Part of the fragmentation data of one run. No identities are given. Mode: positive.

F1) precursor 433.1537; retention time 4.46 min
m/z	интенсивность
320.9970	264
347.0702	62
377.0662	999
387.1519	44
388.1964	67
396.2208	41
414.3023	40

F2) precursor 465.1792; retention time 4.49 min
m/z	интенсивность
331.1260	39
387.1408	669
409.1060	270
433.1495	999

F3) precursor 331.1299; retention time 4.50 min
m/z	интенсивность
83.0811	104
101.0671	53
175.0330	726
181.0494	65
227.0603	85
231.0602	421
275.0763	999
313.2658	47
331.1348	303

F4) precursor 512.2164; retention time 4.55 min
m/z	интенсивность
341.1754	69
465.5565	60
466.4831	40
467.2250	194
469.9401	30
494.4107	105
495.3226	999

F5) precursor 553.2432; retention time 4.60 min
m/z	интенсивность
409.1542	45
487.2319	60
492.6685	941
493.4637	34
495.1098	975
496.1276	999
496.8075	38
536.4719	58
537.4385	52
545.1304	149

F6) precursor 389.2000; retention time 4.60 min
m/z	интенсивность
277.0728	31
332.1339	311
333.1357	999
389.1985	322

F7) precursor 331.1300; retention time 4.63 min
m/z	интенсивность
83.0759	92
101.1312	40
175.0190	689
181.1015	80
227.1158	85
231.0712	408
275.0818	999

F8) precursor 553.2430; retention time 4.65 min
m/z	интенсивность
391.0660	33
427.2278	31
493.2170	107
495.2001	999
497.2901	37
535.1647	185
536.1238	49
544.8503	201
545.4984	35

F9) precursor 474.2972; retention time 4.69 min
m/z	интенсивность
205.8871	36
230.1857	40
278.7749	43
300.1355	999
331.1290	261
356.1982	256
387.1914	150
427.2320	41
460.6742	40
474.2966	114

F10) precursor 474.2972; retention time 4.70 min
m/z	интенсивность
300.1637	325
331.2431	290
356.0949	668
387.1471	639
397.2337	141
439.0995	591
456.2625	427
457.1877	999
467.9440	230
474.2990	398

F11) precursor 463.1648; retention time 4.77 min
m/z	интенсивность
275.0036	84
351.1188	41
403.1170	28
405.2357	24
407.0728	405
427.2127	34
444.3714	21
445.3133	122
446.1806	50
463.1644	999

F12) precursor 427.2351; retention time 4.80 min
m/z	интенсивность
185.0960	410
269.1540	774
295.1313	239
297.1771	390
315.2925	999
334.1215	508
334.7849	225
367.2284	473
409.3204	823
410.2405	484

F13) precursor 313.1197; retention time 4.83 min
m/z	интенсивность
83.0699	587
175.0343	243
227.0990	90
231.1360	32
239.0978	31
253.1629	32
257.0456	999
267.1185	35
295.2238	127

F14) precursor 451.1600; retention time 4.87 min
m/z	интенсивность
165.0312	153
231.0783	81
331.1307	999
339.0395	133
369.1829	84
377.0918	419
387.1934	579
395.1021	905
433.1539	543
451.1638	414

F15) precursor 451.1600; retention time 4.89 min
m/z	интенсивность
331.0878	50
387.1415	618
395.0151	999
433.1284	528

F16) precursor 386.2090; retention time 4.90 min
m/z	интенсивность
256.2279	69
313.2830	128
314.1478	557
326.1097	49
341.1643	34
342.2385	49
350.3266	53
351.2846	79
368.2268	240
369.1824	999

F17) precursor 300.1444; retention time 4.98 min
m/z	интенсивность
225.2294	95
240.2120	103
245.1600	69
254.1928	112
259.0326	80
264.0204	97
265.2429	153
272.2959	91
282.1895	610
283.2007	999

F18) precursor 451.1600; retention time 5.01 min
m/z	интенсивность
165.0312	154
231.0782	71
331.1306	999
339.0395	130
369.1830	79
377.0919	438
387.1934	560
395.1020	892
433.1539	513
451.1641	397

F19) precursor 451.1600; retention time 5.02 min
m/z	интенсивность
331.1100	49
387.1540	632
394.3549	83
395.1084	999
433.1439	534

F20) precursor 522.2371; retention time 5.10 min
m/z	интенсивность
237.2864	64
422.1856	999
449.1189	660
462.1877	74
463.0426	78
464.1984	59
466.0731	125
481.0463	123
504.4443	222
505.2145	274

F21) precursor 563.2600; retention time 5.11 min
m/z	интенсивность
471.1154	186
487.3082	176
496.1546	176
503.2621	407
505.2238	293
507.2009	999
526.8475	236
545.3333	763
546.2772	292
554.5659	205

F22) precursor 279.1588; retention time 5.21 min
m/z	интенсивность
149.0233	999
279.1555	74

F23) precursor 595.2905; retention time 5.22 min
m/z	интенсивность
213.0546	44
409.1095	34
425.1118	260
481.1747	999
539.2263	70

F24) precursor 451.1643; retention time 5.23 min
m/z	интенсивность
387.1919	213
395.1082	999
433.1801	205

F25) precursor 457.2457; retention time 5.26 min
m/z	интенсивность
123.0413	75
136.0430	64
156.1384	999
157.1416	140
175.0745	54
275.1036	46
321.0074	48
325.1620	84
372.1627	72
413.8442	46

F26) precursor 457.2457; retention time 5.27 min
m/z	интенсивность
156.1280	448
325.2025	236
369.2121	153
372.0731	163
390.3014	999
397.2353	435
399.2986	262
413.2744	162
439.3139	682
440.3338	192

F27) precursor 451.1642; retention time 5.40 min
m/z	интенсивность
387.1757	219
395.1135	999
410.0829	32
433.2009	238

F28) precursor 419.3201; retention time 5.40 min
m/z	интенсивность
133.0840	42
162.1106	224
163.1168	443
190.0834	59
191.0897	861
192.0957	999
208.1162	35
209.1223	653
372.3093	39
373.3155	78

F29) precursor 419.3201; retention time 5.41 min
m/z	интенсивность
163.1476	50
191.1365	158
192.1314	129
208.2396	121
209.1325	999
372.3610	73
373.3429	105
400.3766	175
401.3264	261

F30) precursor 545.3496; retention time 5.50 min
m/z	интенсивность
356.9247	217
360.9532	143
443.6663	283
445.0536	593
459.4644	999
487.3289	239
499.0021	270
503.5729	172
509.4604	117
527.6867	310

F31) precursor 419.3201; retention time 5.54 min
m/z	интенсивность
133.0840	41
162.1106	228
163.1168	458
190.0834	67
191.0896	913
192.0957	999
208.1160	37
209.1223	650
372.3088	40
373.3154	79

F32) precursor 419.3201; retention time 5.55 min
m/z	интенсивность
163.1788	54
191.0851	142
192.0797	132
208.1239	109
209.1102	999
372.3152	73
373.3347	107
400.3510	160
401.2829	265

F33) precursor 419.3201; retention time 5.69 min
m/z	интенсивность
133.0840	42
162.1105	230
163.1167	461
190.0834	66
191.0896	875
192.0956	999
208.1161	38
209.1222	658
372.3088	41
373.3152	76

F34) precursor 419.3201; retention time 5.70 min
m/z	интенсивность
163.1856	54
191.1217	137
192.1143	126
208.1990	108
209.1372	999
372.3598	67
373.3391	108
400.3593	180
401.3310	246

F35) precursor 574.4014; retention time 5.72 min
m/z	интенсивность
102.0673	355
115.0753	39
124.0806	182
131.0709	77
133.0859	999
146.0937	93
155.0987	51
177.1120	369
221.1393	51
432.2581	83

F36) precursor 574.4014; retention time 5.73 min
m/z	интенсивность
381.2840	107
395.8170	69
400.6936	76
466.8954	69
520.4764	521
524.7275	999
548.3105	128
556.3497	268
557.4149	149
566.0282	112

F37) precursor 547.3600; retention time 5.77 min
m/z	интенсивность
265.1801	31
475.0540	85
475.8398	49
487.2064	164
488.3755	51
489.3060	31
529.3329	266
530.3447	221
538.1229	999
538.8400	298

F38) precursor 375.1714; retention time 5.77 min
m/z	интенсивность
263.0470	474
319.1095	999
375.1725	597

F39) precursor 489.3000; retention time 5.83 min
m/z	интенсивность
320.1125	113
321.1158	121
375.1719	100
376.1759	582
377.1779	999
432.2390	43
433.2416	185

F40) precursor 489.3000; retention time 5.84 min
m/z	интенсивность
376.1799	78
377.1883	104
431.3910	81
432.3023	510
433.2284	999

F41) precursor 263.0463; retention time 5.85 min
m/z	интенсивность
123.1138	66
165.1862	45
175.2283	40
189.1316	50
203.1095	84
217.1736	220
221.2238	51
227.1554	66
231.0673	63
245.1761	999

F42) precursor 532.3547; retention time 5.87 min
m/z	интенсивность
431.2065	170
487.2814	696
515.3455	999

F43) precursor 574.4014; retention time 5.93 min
m/z	интенсивность
466.4010	132
467.4283	74
481.0270	999
481.8359	208
507.3705	109
514.1740	63
539.3122	55
556.4264	126
557.2712	107
565.9047	62

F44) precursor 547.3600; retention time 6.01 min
m/z	интенсивность
229.7453	161
475.3209	177
480.9695	820
487.3826	389
488.3604	702
511.4033	204
529.2500	984
530.3187	999
538.3673	430
541.2563	413

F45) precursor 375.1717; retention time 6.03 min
m/z	интенсивность
263.0470	457
319.1095	999
375.1724	600

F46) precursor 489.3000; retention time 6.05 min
m/z	интенсивность
133.0859	92
319.1049	84
320.1126	144
321.1154	178
360.2119	110
375.1667	74
376.1757	665
377.1779	999
432.2633	71
433.2422	125

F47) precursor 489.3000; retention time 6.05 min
m/z	интенсивность
376.1563	65
377.1752	112
431.3356	55
432.2489	414
433.1894	999
433.8657	39
471.2988	168
472.3065	216

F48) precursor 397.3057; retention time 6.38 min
m/z	интенсивность
105.0333	585
113.0593	421
149.0230	423
207.0986	434
209.0783	875
240.9792	741
266.9599	999
267.1190	523
284.9692	448
337.2080	536

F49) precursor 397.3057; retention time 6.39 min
m/z	интенсивность
271.1413	155
289.8980	226
304.7263	266
309.2554	267
337.2027	406
339.1910	143
351.3280	154
361.3072	170
379.3479	999
380.2232	204

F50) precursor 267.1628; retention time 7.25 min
m/z	интенсивность
123.0673	319
169.1478	540
197.1847	202
207.1447	152
209.0860	309
211.1497	305
221.2333	205
225.0777	280
231.1931	149
249.1557	999

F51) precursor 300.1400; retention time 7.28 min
m/z	интенсивность
187.1285	19
212.0587	31
240.1030	29
242.1654	24
264.2999	44
265.2030	21
281.2417	26
282.1878	256
283.1357	327
300.1440	999

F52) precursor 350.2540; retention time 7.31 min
m/z	интенсивность
115.0444	32
143.0654	68
144.0679	56
171.1102	999
218.0948	939
332.1985	52
333.2649	35

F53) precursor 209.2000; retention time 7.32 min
m/z	интенсивность
113.0485	56
139.1160	265
149.0203	497
151.1682	72
153.1754	81
163.0662	86
167.1049	311
181.1337	57
182.1986	330
191.1085	999

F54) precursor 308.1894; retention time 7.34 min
m/z	интенсивность
102.1079	125
129.0466	422
171.1213	635
176.1127	999
218.1484	669
267.1530	779
272.2896	62
285.1828	118
290.2387	556
291.3388	111

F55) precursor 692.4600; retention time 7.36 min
m/z	интенсивность
517.3364	31
649.4197	999
650.0908	41
674.7373	45
675.4439	93

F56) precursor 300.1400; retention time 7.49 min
m/z	интенсивность
90.0503	305
215.0330	78
240.1940	229
240.9332	82
245.0882	80
254.2066	444
264.1450	91
268.2625	254
282.1957	772
283.0968	999

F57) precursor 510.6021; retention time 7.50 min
m/z	интенсивность
133.0840	56
134.0905	47
162.1106	89
163.1168	491
164.1230	321
191.0897	410
192.0958	999
193.1018	358
209.1226	30
210.1286	747

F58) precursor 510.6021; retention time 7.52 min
m/z	интенсивность
163.1040	127
191.1085	160
192.0953	365
193.0853	136
209.1814	59
210.1017	999
211.1187	65
491.6515	375
492.6024	590
493.3082	51

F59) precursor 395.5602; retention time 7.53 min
m/z	интенсивность
95.0861	999
238.9849	37
264.9641	40

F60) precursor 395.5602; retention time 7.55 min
m/z	интенсивность
94.1060	35
95.0924	999
307.2124	33
335.0635	75
337.2021	33
359.3405	52
376.9272	264
378.3536	76

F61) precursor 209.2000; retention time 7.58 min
m/z	интенсивность
100.1164	66
123.0925	48
139.1569	238
148.9970	534
153.1666	64
163.2095	57
167.1134	350
182.1768	287
191.1341	999
192.0151	93

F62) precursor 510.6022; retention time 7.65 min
m/z	интенсивность
133.0840	60
134.0903	44
162.1106	93
163.1168	495
164.1229	320
191.0896	412
192.0957	999
193.1018	362
210.1285	727
211.1331	32

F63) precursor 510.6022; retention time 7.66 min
m/z	интенсивность
162.1336	43
163.1168	127
191.1132	176
192.1153	385
193.0992	135
209.1906	61
210.1158	999
211.0717	62
492.5889	584
493.3863	57

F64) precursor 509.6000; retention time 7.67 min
m/z	интенсивность
133.0840	79
162.1106	312
163.1168	558
164.1230	204
190.0834	88
191.0896	813
192.0957	999
193.1019	228
209.1223	451
210.1285	487

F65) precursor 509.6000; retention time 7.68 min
m/z	интенсивность
162.1053	103
163.1118	127
190.0735	51
191.0866	345
192.1057	438
193.0817	95
209.1049	709
210.1037	788
462.6632	279
491.5935	999

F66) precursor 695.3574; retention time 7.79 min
m/z	интенсивность
205.1669	107
638.4675	73
656.9694	86
659.2929	98
660.4622	92
661.4137	84
667.2719	60
677.5789	241
686.2611	178
686.9733	999

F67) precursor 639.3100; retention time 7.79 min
m/z	интенсивность
337.0240	34
393.0867	55
394.0899	89
395.0916	75
471.1226	33
526.1833	159
527.1860	309
582.2464	285
583.2490	999
639.3121	152

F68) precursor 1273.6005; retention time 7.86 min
m/z	интенсивность
337.0213	52
393.0855	99
525.1825	225
581.2427	999
637.3038	216

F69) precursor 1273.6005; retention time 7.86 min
m/z	интенсивность
525.1997	128
581.2936	396
637.3141	999
637.9474	30

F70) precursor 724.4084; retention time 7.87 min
m/z	интенсивность
637.4283	177
638.3655	999
656.1003	287
666.2886	114
689.5029	104
705.3792	101
706.3582	205
707.4367	498
713.9357	98
715.4867	102

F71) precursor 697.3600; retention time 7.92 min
m/z	интенсивность
637.3484	999
638.3827	101
659.3538	380
660.3688	81
679.5038	34
688.2491	112
688.9199	69

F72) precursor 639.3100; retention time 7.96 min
m/z	интенсивность
393.0857	50
394.0894	81
395.0913	79
526.1833	140
527.1859	296
582.2464	235
583.2488	999
639.3120	136

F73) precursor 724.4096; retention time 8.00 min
m/z	интенсивность
138.8857	141
232.1116	999
305.3553	168
428.3293	157
516.4847	147
532.5838	415
533.5925	730
581.2335	282
589.9456	167
672.7726	186

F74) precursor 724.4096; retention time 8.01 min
m/z	интенсивность
232.1453	284
514.6192	225
515.4753	249
638.2294	434
656.1367	190
664.5207	397
666.6708	337
680.5834	183
706.5770	999
707.5580	702

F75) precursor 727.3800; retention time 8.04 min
m/z	интенсивность
369.1826	150
557.2060	64
613.2693	428
614.2734	82
669.3321	999
670.3356	267
727.3843	207

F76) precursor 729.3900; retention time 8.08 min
m/z	интенсивность
369.1820	303
370.1867	304
371.1883	97
558.2070	209
613.2709	234
614.2719	861
615.2754	377
669.3334	181
670.3353	999
671.3387	672

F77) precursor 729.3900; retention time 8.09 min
m/z	интенсивность
669.4006	153
670.3786	999
671.3554	159

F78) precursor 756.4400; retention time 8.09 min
m/z	интенсивность
133.0858	62
369.1823	112
479.8586	31
525.1544	52
557.2106	49
613.2691	455
669.3315	999
670.3373	40
756.4376	151

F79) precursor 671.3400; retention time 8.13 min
m/z	интенсивность
181.0261	242
313.1201	251
369.1828	661
370.1860	909
371.1885	251
558.2099	559
559.2125	280
614.2725	999
615.2751	578
671.3381	323

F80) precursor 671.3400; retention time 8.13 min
m/z	интенсивность
369.2345	43
370.2519	56
558.2648	66
613.7588	285
614.3799	999
615.1658	258

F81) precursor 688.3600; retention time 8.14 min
m/z	интенсивность
121.8630	105
133.0862	278
153.9434	88
184.0733	999
200.1182	114
274.8710	104
302.2037	120
332.9012	121
416.1798	118
500.7619	107

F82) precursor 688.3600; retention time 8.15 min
m/z	интенсивность
629.3776	43
645.3995	52
652.8480	30
670.3475	78
671.3919	999

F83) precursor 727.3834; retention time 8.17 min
m/z	интенсивность
98.1263	46
113.9258	52
124.9416	47
313.1211	61
356.2595	46
369.1823	367
449.1829	57
557.2002	160
613.2711	772
669.3335	999

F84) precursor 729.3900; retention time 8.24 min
m/z	интенсивность
669.3735	118
670.3671	999
671.3505	449

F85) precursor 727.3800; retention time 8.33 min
m/z	интенсивность
137.9606	74
255.0829	65
363.4201	74
369.1797	89
371.1220	71
427.1891	288
584.3630	64
613.2692	433
669.3320	999
671.2737	107

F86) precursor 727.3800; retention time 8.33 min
m/z	интенсивность
427.1548	47
667.4090	36
668.5464	40
669.3701	999
671.3027	115
709.5236	34

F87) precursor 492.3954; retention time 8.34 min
m/z	интенсивность
433.1941	208
434.2811	279
447.5160	390
457.2676	177
464.6902	999
473.5041	297
474.4925	625
475.3667	592
483.1409	123
483.9256	137

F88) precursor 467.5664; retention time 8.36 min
m/z	интенсивность
120.0566	178
121.0777	224
167.0629	999
168.0182	46
420.6651	36
448.5232	49
449.5436	350

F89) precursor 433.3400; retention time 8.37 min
m/z	интенсивность
133.1083	324
162.1106	162
163.1169	535
191.1118	92
204.0991	65
205.1052	854
206.1114	791
223.1381	999
372.3093	79
373.3154	326

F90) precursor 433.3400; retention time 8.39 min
m/z	интенсивность
133.1017	128
205.0896	140
206.0818	100
223.1464	999
372.3233	55
373.3081	151
400.3446	205
401.3043	624
414.4128	125
415.4543	400

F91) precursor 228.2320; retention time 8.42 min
m/z	интенсивность
102.1013	313
130.1562	117
168.1046	168
170.1257	271
175.1505	154
182.1825	153
186.1451	228
193.2073	847
210.1401	623
211.1802	999

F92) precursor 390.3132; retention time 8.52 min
m/z	интенсивность
336.3764	999
354.3697	473
372.3030	322

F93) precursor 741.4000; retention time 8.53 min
m/z	интенсивность
170.0564	67
219.1743	235
220.1777	112
283.2628	150
303.1645	72
369.1838	125
521.3348	125
522.3360	266
627.2848	344
683.3465	999

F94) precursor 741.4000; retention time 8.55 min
m/z	интенсивность
219.1993	54
521.3977	60
522.4302	160
523.3892	30
683.3256	999
723.5149	72
741.4003	212

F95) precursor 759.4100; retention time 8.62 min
m/z	интенсивность
133.0858	105
245.0938	53
283.2628	999
284.2663	277
401.2083	512
701.3577	172

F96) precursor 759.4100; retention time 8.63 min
m/z	интенсивность
283.2637	137
699.4070	33
701.3785	999
740.9247	40
741.6127	277
742.6647	162

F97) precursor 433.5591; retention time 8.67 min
m/z	интенсивность
114.0662	41
133.0831	999
133.1080	205

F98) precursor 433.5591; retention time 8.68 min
m/z	интенсивность
133.0915	999
414.7546	62
416.1973	31

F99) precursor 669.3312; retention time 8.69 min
m/z	интенсивность
181.0265	211
283.1100	133
313.1208	329
369.1834	999
370.1865	150
557.2073	523
558.2105	113
613.2702	872
614.2742	214
669.3334	382

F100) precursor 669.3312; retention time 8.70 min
m/z	интенсивность
369.2501	105
557.2746	100
613.3004	999

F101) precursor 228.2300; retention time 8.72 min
m/z	интенсивность
102.0898	100
123.1412	106
167.9113	258
169.1369	309
170.2064	487
181.9792	255
187.0595	103
192.2112	218
193.1860	638
211.1621	999

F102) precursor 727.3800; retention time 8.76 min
m/z	интенсивность
510.5298	59
629.1544	80
639.4004	60
667.4053	126
668.4894	92
669.3353	999
682.4247	75
691.6812	62
701.5700	141
710.6058	128

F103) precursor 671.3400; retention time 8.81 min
m/z	интенсивность
181.0262	266
313.1204	256
369.1830	632
370.1862	942
371.1888	452
558.2103	468
559.2130	455
614.2728	812
615.2755	999
671.3379	517

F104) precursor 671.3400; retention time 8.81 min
m/z	интенсивность
369.1810	45
370.2231	58
558.2480	59
559.3293	36
613.4298	131
614.3638	999
615.2603	668
653.4733	47
654.5161	48

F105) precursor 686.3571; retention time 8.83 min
m/z	интенсивность
431.2043	117
601.2605	111
609.7236	106
626.3524	300
627.4863	326
628.3884	100
651.0173	124
667.9957	112
668.7794	450
669.5499	999

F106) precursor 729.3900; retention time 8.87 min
m/z	интенсивность
139.1367	507
184.0736	549
357.1476	511
371.1638	543
414.6750	466
544.9930	524
575.3455	456
607.0333	443
637.0674	999
662.8362	503

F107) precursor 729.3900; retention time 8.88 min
m/z	интенсивность
599.4771	120
637.1816	123
638.2034	146
644.0938	268
669.3675	741
670.6152	533
671.4282	999
693.2402	295
711.5358	444
712.4445	136

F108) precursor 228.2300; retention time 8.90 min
m/z	интенсивность
169.1786	252
170.1287	807
182.1526	121
184.0537	190
185.9576	357
186.9991	96
192.2334	386
193.1017	635
200.1410	194
211.0961	999

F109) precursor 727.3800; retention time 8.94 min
m/z	интенсивность
377.1872	153
573.5289	362
641.9496	134
643.0801	173
666.5693	136
667.4214	764
668.4413	199
669.4813	999
691.2079	190
709.4288	192

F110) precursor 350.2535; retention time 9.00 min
m/z	интенсивность
115.0937	147
117.0730	35
133.1043	73
135.0837	40
143.0887	155
171.1200	999
218.1572	82
350.2543	92

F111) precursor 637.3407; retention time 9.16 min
m/z	интенсивность
165.0313	139
241.0629	74
297.1253	129
353.1879	999
393.0871	38
525.1574	51
525.2227	235
581.2836	933
637.3432	985

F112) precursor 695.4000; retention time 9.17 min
m/z	интенсивность
353.1874	58
581.2787	182
637.3417	999
695.3934	464

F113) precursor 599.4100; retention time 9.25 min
m/z	интенсивность
219.1410	770
220.1445	897
221.1600	400
526.4103	78
539.1589	55
541.3945	73
543.3380	68
580.6824	118
581.4891	999
582.4169	971

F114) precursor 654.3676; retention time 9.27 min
m/z	интенсивность
569.0552	118
594.1700	77
595.0645	91
596.1274	110
598.3293	58
611.0753	50
618.5212	73
622.4453	54
636.4126	144
637.3693	999

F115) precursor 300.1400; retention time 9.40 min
m/z	интенсивность
123.0368	34
237.1182	32
254.0143	47
257.1743	55
258.2145	31
259.1342	39
264.1805	45
265.1801	36
282.1187	365
283.1921	999

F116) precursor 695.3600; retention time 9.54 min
m/z	интенсивность
184.1346	999
365.1180	256
457.2830	238
565.3013	203
610.2099	202
621.3711	332
637.3569	533
659.2380	327
677.2123	461
678.0872	341

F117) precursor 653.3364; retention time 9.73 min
m/z	интенсивность
147.1169	36
181.0261	305
267.1508	39
353.1877	53
369.1827	999
447.1698	335
541.1584	117
597.2173	172
621.3107	66
653.3423	167

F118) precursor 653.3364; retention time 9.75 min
m/z	интенсивность
369.1797	999
447.1949	266
597.3082	277

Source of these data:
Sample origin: Homo sapiens
MS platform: LTQ Velos ETD
Sample: method: LC-MS/MS lipidomics, positive mode; clinical group: reference population, no known metabolic disease; material: cerebrospinal fluid
Study: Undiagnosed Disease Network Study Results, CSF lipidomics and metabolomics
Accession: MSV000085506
